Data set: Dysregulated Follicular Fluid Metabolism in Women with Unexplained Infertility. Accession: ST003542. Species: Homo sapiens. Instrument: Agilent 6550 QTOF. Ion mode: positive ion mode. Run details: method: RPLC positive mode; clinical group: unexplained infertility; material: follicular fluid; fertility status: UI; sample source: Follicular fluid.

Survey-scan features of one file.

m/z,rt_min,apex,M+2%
214.2126,6.85,5.3e3,-
699.3968,6.85,5.0e3,-
518.3451,6.85,4.9e3,-
350.1995,6.85,4.5e3,-
219.1704,6.85,4.4e3,-
193.0084,6.85,3.0e3,-
154.9873,6.85,1.6e3,-
133.0623,6.92,5.8e3,-
322.2046,6.92,5.0e3,-
339.2448,6.92,4.0e3,-
330.2578,6.92,3.6e3,-
548.3557,6.92,3.5e3,-
499.1571,6.92,1.4e3,-
290.2643,7.00,7.8e3,-
104.0602,7.00,7.4e3,-
472.2630,7.00,6.5e3,-
458.2447,7.00,6.2e3,-
500.2932,7.00,3.8e3,-
490.3155,7.00,3.7e3,-
406.7796,7.00,3.6e3,-
366.2581,7.00,3.1e3,-
846.4310,7.00,2.6e3,-
128.0209,7.00,2.4e3,-
234.1865,7.00,2.3e3,-
277.1027,7.00,2.3e3,-
440.2047,7.00,2.1e3,-
643.4078,7.00,2.0e3,-
445.2364,7.00,1.5e3,-
245.1490,7.00,1.4e3,-
453.1616,7.05,9.6e3,-
564.2355,7.05,8.0e3,-
350.2267,7.05,7.6e3,-
434.7741,7.05,6.4e3,-
504.2728,7.05,5.9e3,-
485.2625,7.05,5.2e3,-
127.0353,7.05,4.8e3,-
444.2940,7.05,4.4e3,-
490.2711,7.05,4.3e3,-
221.1500,7.05,3.6e3,-
485.2314,7.05,3.2e3,-
129.0525,7.05,3.1e3,-
444.2324,7.05,2.9e3,-
147.0620,7.05,2.7e3,-
213.1235,7.05,2.7e3,-
519.1779,7.05,2.6e3,-
508.2622,7.05,2.2e3,-
263.1237,7.05,2.2e3,-
473.1019,7.05,2.1e3,-
536.2052,7.05,2.0e3,-
256.1002,7.05,1.9e3,-
532.2873,7.05,1.9e3,-
516.3293,7.05,1.8e3,-
467.2212,7.05,1.7e3,-
233.1862,7.11,7.9e3,-
305.1697,7.11,7.9e3,-
441.2019,7.11,7.7e3,-
149.0933,7.11,5.4e3,-
530.2890,7.11,4.9e3,-
438.3147,7.11,4.5e3,-
273.1436,7.11,4.0e3,-
576.3840,7.11,4.0e3,-
241.1180,7.11,3.7e3,-
288.2482,7.11,3.6e3,-
102.0450,7.11,3.2e3,-
193.1195,7.11,3.2e3,-
225.1808,7.11,3.1e3,-
199.1080,7.11,2.8e3,-
531.2869,7.11,2.8e3,-
459.2153,7.11,2.7e3,-
292.2223,7.11,2.7e3,-
233.1502,7.11,2.4e3,-
362.2290,7.11,2.3e3,-
563.2393,7.11,2.0e3,-
420.2497,7.11,1.8e3,-
373.1619,7.11,1.6e3,-
227.0794,7.11,1.5e3,-
336.2140,7.11,1.4e3,-
139.1204,7.20,9.0e3,-
535.0275,7.20,8.1e3,-
254.2439,7.20,5.9e3,-
478.2885,7.20,5.6e3,-
249.1080,7.20,4.2e3,-
327.1521,7.20,4.2e3,-
322.2327,7.20,3.7e3,-
161.0933,7.20,3.2e3,-
137.0582,7.20,3.0e3,-
251.1949,7.20,2.9e3,-
355.1490,7.20,2.7e3,-
268.1226,7.20,2.1e3,-
419.2210,7.20,2.1e3,-
301.2103,7.20,1.8e3,-
272.2539,7.24,1.0e4,-
409.1568,7.24,6.5e3,-
240.2283,7.24,5.8e3,-
343.2894,7.24,5.8e3,-
302.2096,7.24,5.3e3,-
351.2091,7.24,3.9e3,-
429.2949,7.24,3.7e3,-
372.2147,7.24,3.0e3,-
456.7869,7.24,2.3e3,-
